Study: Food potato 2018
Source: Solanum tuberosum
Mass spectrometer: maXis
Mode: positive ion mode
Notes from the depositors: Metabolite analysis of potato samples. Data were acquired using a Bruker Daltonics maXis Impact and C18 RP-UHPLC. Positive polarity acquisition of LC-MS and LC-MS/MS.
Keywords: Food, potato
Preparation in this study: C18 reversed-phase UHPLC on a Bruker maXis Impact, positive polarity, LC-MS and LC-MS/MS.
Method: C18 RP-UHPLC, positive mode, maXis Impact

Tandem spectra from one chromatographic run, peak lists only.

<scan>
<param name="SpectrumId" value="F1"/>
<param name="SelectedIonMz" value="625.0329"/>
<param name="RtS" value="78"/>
<data>
  <pt mz="622.0290" intensity="100"/>
  <pt mz="623.0318" intensity="18"/>
  <pt mz="540.0053" intensity="12"/>
  <pt mz="477.9892" intensity="5"/>
  <pt mz="558.0162" intensity="4"/>
</data>
</scan>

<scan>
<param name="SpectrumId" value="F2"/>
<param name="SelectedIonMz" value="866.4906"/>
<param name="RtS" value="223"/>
<data>
  <pt mz="866.4894" intensity="100"/>
</data>
</scan>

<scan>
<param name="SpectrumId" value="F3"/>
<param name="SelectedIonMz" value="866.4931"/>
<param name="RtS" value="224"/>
<data>
  <pt mz="866.4900" intensity="100"/>
  <pt mz="110.0692" intensity="6"/>
  <pt mz="863.3344" intensity="5"/>
</data>
</scan>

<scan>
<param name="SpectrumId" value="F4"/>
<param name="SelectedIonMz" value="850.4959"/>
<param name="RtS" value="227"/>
<data>
  <pt mz="850.4960" intensity="100"/>
  <pt mz="563.2197" intensity="4"/>
  <pt mz="377.1543" intensity="4"/>
  <pt mz="159.0906" intensity="3"/>
  <pt mz="120.0801" intensity="3"/>
  <pt mz="110.0693" intensity="2"/>
  <pt mz="130.0638" intensity="1"/>
  <pt mz="132.9864" intensity="1"/>
  <pt mz="86.0937" intensity="1"/>
  <pt mz="373.1844" intensity="1"/>
</data>
</scan>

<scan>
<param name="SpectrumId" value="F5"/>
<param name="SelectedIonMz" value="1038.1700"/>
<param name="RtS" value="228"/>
<data>
  <pt mz="249.0975" intensity="100"/>
  <pt mz="435.1617" intensity="87"/>
  <pt mz="221.1021" intensity="58"/>
  <pt mz="1038.1694" intensity="51"/>
  <pt mz="320.1340" intensity="31"/>
  <pt mz="159.0904" intensity="20"/>
  <pt mz="436.1640" intensity="18"/>
  <pt mz="250.0993" intensity="14"/>
  <pt mz="120.0803" intensity="12"/>
  <pt mz="1033.6694" intensity="12"/>
  <pt mz="130.0629" intensity="10"/>
  <pt mz="110.0698" intensity="10"/>
  <pt mz="435.2173" intensity="9"/>
  <pt mz="222.1046" intensity="8"/>
  <pt mz="175.1079" intensity="8"/>
  <pt mz="1019.4091" intensity="8"/>
  <pt mz="1019.1709" intensity="8"/>
  <pt mz="292.1398" intensity="7"/>
  <pt mz="233.1260" intensity="7"/>
  <pt mz="994.1454" intensity="7"/>
  <pt mz="318.1465" intensity="7"/>
  <pt mz="1019.6621" intensity="6"/>
  <pt mz="155.0822" intensity="6"/>
  <pt mz="261.1249" intensity="6"/>
  <pt mz="645.2919" intensity="6"/>
  <pt mz="532.2109" intensity="6"/>
  <pt mz="437.1638" intensity="5"/>
  <pt mz="987.3877" intensity="5"/>
  <pt mz="183.1489" intensity="5"/>
  <pt mz="309.1554" intensity="5"/>
  <pt mz="363.1791" intensity="5"/>
  <pt mz="1034.4247" intensity="5"/>
  <pt mz="987.6477" intensity="4"/>
  <pt mz="989.8977" intensity="4"/>
  <pt mz="1033.1523" intensity="4"/>
  <pt mz="338.1685" intensity="4"/>
</data>
</scan>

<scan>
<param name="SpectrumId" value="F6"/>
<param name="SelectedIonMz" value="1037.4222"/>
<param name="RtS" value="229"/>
<data>
  <pt mz="249.0978" intensity="100"/>
  <pt mz="435.1618" intensity="75"/>
  <pt mz="221.1020" intensity="56"/>
  <pt mz="320.1346" intensity="33"/>
  <pt mz="159.0912" intensity="27"/>
  <pt mz="1037.4159" intensity="26"/>
  <pt mz="436.1656" intensity="16"/>
  <pt mz="250.0990" intensity="14"/>
  <pt mz="120.0784" intensity="12"/>
  <pt mz="175.1056" intensity="11"/>
  <pt mz="110.0707" intensity="11"/>
  <pt mz="321.1373" intensity="10"/>
  <pt mz="1019.1610" intensity="9"/>
  <pt mz="176.0796" intensity="8"/>
  <pt mz="261.1199" intensity="8"/>
  <pt mz="1033.9138" intensity="7"/>
  <pt mz="1019.4129" intensity="7"/>
  <pt mz="492.2476" intensity="7"/>
  <pt mz="222.1012" intensity="7"/>
  <pt mz="318.1431" intensity="7"/>
  <pt mz="130.0656" intensity="7"/>
  <pt mz="532.2192" intensity="7"/>
  <pt mz="233.1288" intensity="6"/>
  <pt mz="1033.6572" intensity="6"/>
  <pt mz="1033.4250" intensity="6"/>
  <pt mz="292.1378" intensity="5"/>
  <pt mz="263.1360" intensity="5"/>
  <pt mz="994.3826" intensity="5"/>
  <pt mz="994.6580" intensity="5"/>
  <pt mz="1029.1653" intensity="5"/>
  <pt mz="132.0780" intensity="5"/>
  <pt mz="1030.6721" intensity="5"/>
  <pt mz="987.3902" intensity="5"/>
  <pt mz="1019.6629" intensity="5"/>
  <pt mz="1033.1791" intensity="4"/>
  <pt mz="988.1814" intensity="4"/>
</data>
</scan>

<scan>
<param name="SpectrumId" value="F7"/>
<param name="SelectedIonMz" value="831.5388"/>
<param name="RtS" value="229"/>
<data>
  <pt mz="249.0965" intensity="100"/>
  <pt mz="435.1627" intensity="96"/>
  <pt mz="221.1018" intensity="70"/>
  <pt mz="159.0903" intensity="69"/>
  <pt mz="120.0795" intensity="51"/>
  <pt mz="320.1340" intensity="31"/>
  <pt mz="130.0641" intensity="29"/>
  <pt mz="436.1641" intensity="17"/>
  <pt mz="175.1062" intensity="17"/>
  <pt mz="250.1002" intensity="14"/>
  <pt mz="532.2125" intensity="14"/>
  <pt mz="136.0755" intensity="11"/>
  <pt mz="233.1265" intensity="11"/>
  <pt mz="222.1049" intensity="10"/>
  <pt mz="110.0710" intensity="10"/>
  <pt mz="318.1434" intensity="9"/>
  <pt mz="129.1010" intensity="9"/>
  <pt mz="183.1491" intensity="8"/>
  <pt mz="160.0923" intensity="8"/>
  <pt mz="170.0618" intensity="8"/>
  <pt mz="72.0807" intensity="7"/>
  <pt mz="790.1182" intensity="7"/>
  <pt mz="132.0774" intensity="7"/>
  <pt mz="309.1556" intensity="7"/>
  <pt mz="235.1438" intensity="6"/>
  <pt mz="176.0806" intensity="6"/>
  <pt mz="234.1273" intensity="5"/>
  <pt mz="790.3170" intensity="5"/>
  <pt mz="213.0876" intensity="5"/>
  <pt mz="155.0796" intensity="5"/>
  <pt mz="352.1227" intensity="5"/>
  <pt mz="290.1479" intensity="5"/>
  <pt mz="185.0898" intensity="5"/>
  <pt mz="617.3003" intensity="5"/>
  <pt mz="70.0648" intensity="5"/>
  <pt mz="321.1399" intensity="5"/>
</data>
</scan>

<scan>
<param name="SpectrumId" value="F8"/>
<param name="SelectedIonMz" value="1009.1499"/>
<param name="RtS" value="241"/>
<data>
  <pt mz="435.1630" intensity="100"/>
  <pt mz="249.0977" intensity="90"/>
  <pt mz="1009.1486" intensity="43"/>
  <pt mz="221.1021" intensity="39"/>
  <pt mz="159.0904" intensity="38"/>
  <pt mz="320.1355" intensity="34"/>
  <pt mz="175.1063" intensity="24"/>
  <pt mz="120.0794" intensity="23"/>
  <pt mz="155.0815" intensity="21"/>
  <pt mz="233.1279" intensity="17"/>
  <pt mz="645.3034" intensity="13"/>
  <pt mz="130.0638" intensity="12"/>
  <pt mz="532.2136" intensity="11"/>
  <pt mz="436.1645" intensity="11"/>
  <pt mz="132.9867" intensity="10"/>
  <pt mz="990.6428" intensity="9"/>
  <pt mz="318.1427" intensity="9"/>
  <pt mz="110.0711" intensity="9"/>
  <pt mz="435.2223" intensity="9"/>
  <pt mz="321.1391" intensity="9"/>
  <pt mz="1004.6484" intensity="9"/>
  <pt mz="250.0989" intensity="8"/>
  <pt mz="160.0938" intensity="8"/>
  <pt mz="261.1253" intensity="7"/>
  <pt mz="958.8857" intensity="7"/>
  <pt mz="290.1491" intensity="6"/>
  <pt mz="136.0728" intensity="6"/>
  <pt mz="990.9078" intensity="6"/>
  <pt mz="183.1462" intensity="6"/>
  <pt mz="263.1399" intensity="6"/>
  <pt mz="965.6268" intensity="6"/>
  <pt mz="990.3875" intensity="5"/>
  <pt mz="115.0846" intensity="5"/>
  <pt mz="132.0773" intensity="5"/>
  <pt mz="954.6284" intensity="5"/>
  <pt mz="222.1104" intensity="5"/>
</data>
</scan>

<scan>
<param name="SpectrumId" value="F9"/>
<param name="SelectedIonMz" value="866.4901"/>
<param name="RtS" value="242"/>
<data>
  <pt mz="866.4900" intensity="100"/>
  <pt mz="866.5954" intensity="2"/>
</data>
</scan>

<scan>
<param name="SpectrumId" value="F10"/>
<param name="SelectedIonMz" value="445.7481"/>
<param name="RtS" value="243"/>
<data>
  <pt mz="398.3419" intensity="100"/>
  <pt mz="445.7472" intensity="50"/>
  <pt mz="399.3462" intensity="32"/>
  <pt mz="129.0519" intensity="4"/>
  <pt mz="85.0275" intensity="4"/>
  <pt mz="400.3527" intensity="4"/>
</data>
</scan>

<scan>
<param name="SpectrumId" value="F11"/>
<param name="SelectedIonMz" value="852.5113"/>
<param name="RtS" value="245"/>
<data>
  <pt mz="852.5112" intensity="100"/>
  <pt mz="850.4940" intensity="2"/>
</data>
</scan>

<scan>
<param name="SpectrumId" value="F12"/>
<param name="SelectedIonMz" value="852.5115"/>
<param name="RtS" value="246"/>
<data>
  <pt mz="852.5117" intensity="100"/>
</data>
</scan>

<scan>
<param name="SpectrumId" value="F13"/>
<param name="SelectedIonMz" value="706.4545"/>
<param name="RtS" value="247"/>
<data>
  <pt mz="706.4525" intensity="100"/>
  <pt mz="622.0346" intensity="1"/>
  <pt mz="644.0098" intensity="1"/>
</data>
</scan>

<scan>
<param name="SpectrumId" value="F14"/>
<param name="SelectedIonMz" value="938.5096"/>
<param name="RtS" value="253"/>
<data>
  <pt mz="938.5112" intensity="100"/>
  <pt mz="894.5207" intensity="6"/>
  <pt mz="895.5228" intensity="2"/>
  <pt mz="896.5092" intensity="1"/>
</data>
</scan>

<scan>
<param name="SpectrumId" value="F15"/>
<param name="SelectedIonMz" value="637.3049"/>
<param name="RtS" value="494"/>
<data>
  <pt mz="581.2444" intensity="100"/>
  <pt mz="637.3068" intensity="51"/>
  <pt mz="582.2484" intensity="34"/>
  <pt mz="393.0875" intensity="34"/>
  <pt mz="525.1837" intensity="31"/>
  <pt mz="337.0226" intensity="23"/>
  <pt mz="526.1826" intensity="11"/>
  <pt mz="583.2461" intensity="10"/>
  <pt mz="147.1155" intensity="9"/>
  <pt mz="394.0876" intensity="6"/>
  <pt mz="469.1198" intensity="6"/>
  <pt mz="239.0462" intensity="5"/>
  <pt mz="338.0241" intensity="5"/>
  <pt mz="351.1758" intensity="3"/>
</data>
</scan>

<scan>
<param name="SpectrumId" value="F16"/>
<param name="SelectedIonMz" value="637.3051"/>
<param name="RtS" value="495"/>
<data>
  <pt mz="581.2435" intensity="100"/>
  <pt mz="637.3047" intensity="37"/>
  <pt mz="393.0864" intensity="34"/>
  <pt mz="582.2463" intensity="30"/>
  <pt mz="525.1804" intensity="29"/>
  <pt mz="337.0231" intensity="24"/>
  <pt mz="526.1834" intensity="8"/>
  <pt mz="147.1158" intensity="6"/>
  <pt mz="583.2498" intensity="6"/>
  <pt mz="394.0892" intensity="5"/>
  <pt mz="469.1154" intensity="5"/>
  <pt mz="239.0455" intensity="4"/>
  <pt mz="338.0289" intensity="3"/>
</data>
</scan>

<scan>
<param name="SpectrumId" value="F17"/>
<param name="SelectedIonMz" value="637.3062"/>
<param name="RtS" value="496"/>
<data>
  <pt mz="581.2431" intensity="100"/>
  <pt mz="393.0865" intensity="41"/>
  <pt mz="525.1800" intensity="34"/>
  <pt mz="337.0229" intensity="31"/>
  <pt mz="637.3063" intensity="31"/>
  <pt mz="582.2465" intensity="30"/>
  <pt mz="147.1159" intensity="8"/>
  <pt mz="526.1827" intensity="8"/>
  <pt mz="469.1190" intensity="8"/>
  <pt mz="583.2467" intensity="7"/>
  <pt mz="394.0909" intensity="7"/>
  <pt mz="239.0471" intensity="4"/>
  <pt mz="338.0270" intensity="3"/>
</data>
</scan>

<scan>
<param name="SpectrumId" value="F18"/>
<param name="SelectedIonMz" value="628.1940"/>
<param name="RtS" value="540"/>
<data>
  <pt mz="355.0696" intensity="100"/>
  <pt mz="223.0629" intensity="55"/>
  <pt mz="299.0618" intensity="51"/>
  <pt mz="285.0091" intensity="37"/>
  <pt mz="356.0696" intensity="33"/>
  <pt mz="359.0269" intensity="28"/>
  <pt mz="371.1015" intensity="23"/>
  <pt mz="225.0425" intensity="23"/>
  <pt mz="281.0502" intensity="18"/>
  <pt mz="357.0683" intensity="17"/>
  <pt mz="266.9989" intensity="12"/>
  <pt mz="224.0626" intensity="11"/>
  <pt mz="300.0630" intensity="11"/>
  <pt mz="429.0893" intensity="10"/>
  <pt mz="286.0096" intensity="10"/>
  <pt mz="341.0160" intensity="10"/>
  <pt mz="297.0826" intensity="8"/>
  <pt mz="360.0275" intensity="7"/>
  <pt mz="301.0583" intensity="7"/>
  <pt mz="373.0832" intensity="7"/>
  <pt mz="149.0435" intensity="7"/>
  <pt mz="73.0468" intensity="6"/>
  <pt mz="267.9990" intensity="5"/>
  <pt mz="287.0067" intensity="5"/>
  <pt mz="167.0532" intensity="5"/>
  <pt mz="430.0888" intensity="4"/>
  <pt mz="361.0276" intensity="4"/>
  <pt mz="227.0409" intensity="4"/>
  <pt mz="372.0995" intensity="4"/>
  <pt mz="207.0297" intensity="4"/>
  <pt mz="358.0718" intensity="4"/>
  <pt mz="282.0511" intensity="4"/>
  <pt mz="91.0565" intensity="3"/>
  <pt mz="147.0651" intensity="3"/>
</data>
</scan>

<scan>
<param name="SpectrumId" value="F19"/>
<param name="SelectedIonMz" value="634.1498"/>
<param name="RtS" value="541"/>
<data>
  <pt mz="634.1509" intensity="100"/>
  <pt mz="356.0690" intensity="30"/>
  <pt mz="358.0670" intensity="27"/>
  <pt mz="301.0564" intensity="25"/>
  <pt mz="357.0674" intensity="24"/>
  <pt mz="359.0641" intensity="21"/>
  <pt mz="287.0088" intensity="21"/>
  <pt mz="223.0627" intensity="20"/>
  <pt mz="300.0594" intensity="15"/>
  <pt mz="355.0659" intensity="15"/>
  <pt mz="302.0574" intensity="14"/>
  <pt mz="225.0487" intensity="14"/>
  <pt mz="224.0625" intensity="12"/>
  <pt mz="285.0116" intensity="11"/>
  <pt mz="360.0322" intensity="10"/>
  <pt mz="282.0527" intensity="9"/>
  <pt mz="374.1022" intensity="9"/>
</data>
</scan>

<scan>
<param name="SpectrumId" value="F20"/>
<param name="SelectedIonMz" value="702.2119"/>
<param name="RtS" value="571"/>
<data>
  <pt mz="355.0698" intensity="100"/>
  <pt mz="299.0618" intensity="49"/>
  <pt mz="223.0622" intensity="44"/>
  <pt mz="359.0279" intensity="43"/>
  <pt mz="356.0694" intensity="30"/>
  <pt mz="285.0092" intensity="29"/>
  <pt mz="281.0498" intensity="21"/>
  <pt mz="357.0671" intensity="21"/>
  <pt mz="371.1006" intensity="19"/>
  <pt mz="225.0403" intensity="19"/>
  <pt mz="341.0188" intensity="18"/>
  <pt mz="429.0896" intensity="17"/>
  <pt mz="300.0642" intensity="17"/>
  <pt mz="297.0807" intensity="16"/>
  <pt mz="286.0101" intensity="12"/>
  <pt mz="301.0613" intensity="11"/>
  <pt mz="224.0657" intensity="11"/>
  <pt mz="360.0279" intensity="11"/>
  <pt mz="361.0248" intensity="10"/>
  <pt mz="430.0871" intensity="9"/>
  <pt mz="372.1014" intensity="9"/>
  <pt mz="91.0562" intensity="8"/>
  <pt mz="287.0047" intensity="8"/>
  <pt mz="266.9950" intensity="7"/>
  <pt mz="445.1204" intensity="7"/>
  <pt mz="73.0463" intensity="6"/>
  <pt mz="149.0423" intensity="6"/>
  <pt mz="147.0662" intensity="6"/>
  <pt mz="342.0167" intensity="5"/>
  <pt mz="373.0885" intensity="5"/>
  <pt mz="431.0874" intensity="5"/>
  <pt mz="282.0518" intensity="5"/>
  <pt mz="374.0829" intensity="4"/>
  <pt mz="167.0547" intensity="4"/>
  <pt mz="268.9854" intensity="4"/>
  <pt mz="343.0039" intensity="4"/>
</data>
</scan>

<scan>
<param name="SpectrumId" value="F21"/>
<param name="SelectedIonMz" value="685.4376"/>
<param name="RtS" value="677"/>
<data>
  <pt mz="685.4362" intensity="100"/>
  <pt mz="683.4409" intensity="2"/>
</data>
</scan>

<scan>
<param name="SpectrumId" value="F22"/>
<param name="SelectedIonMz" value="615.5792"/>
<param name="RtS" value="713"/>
<data>
  <pt mz="615.5820" intensity="100"/>
  <pt mz="237.9849" intensity="5"/>
</data>
</scan>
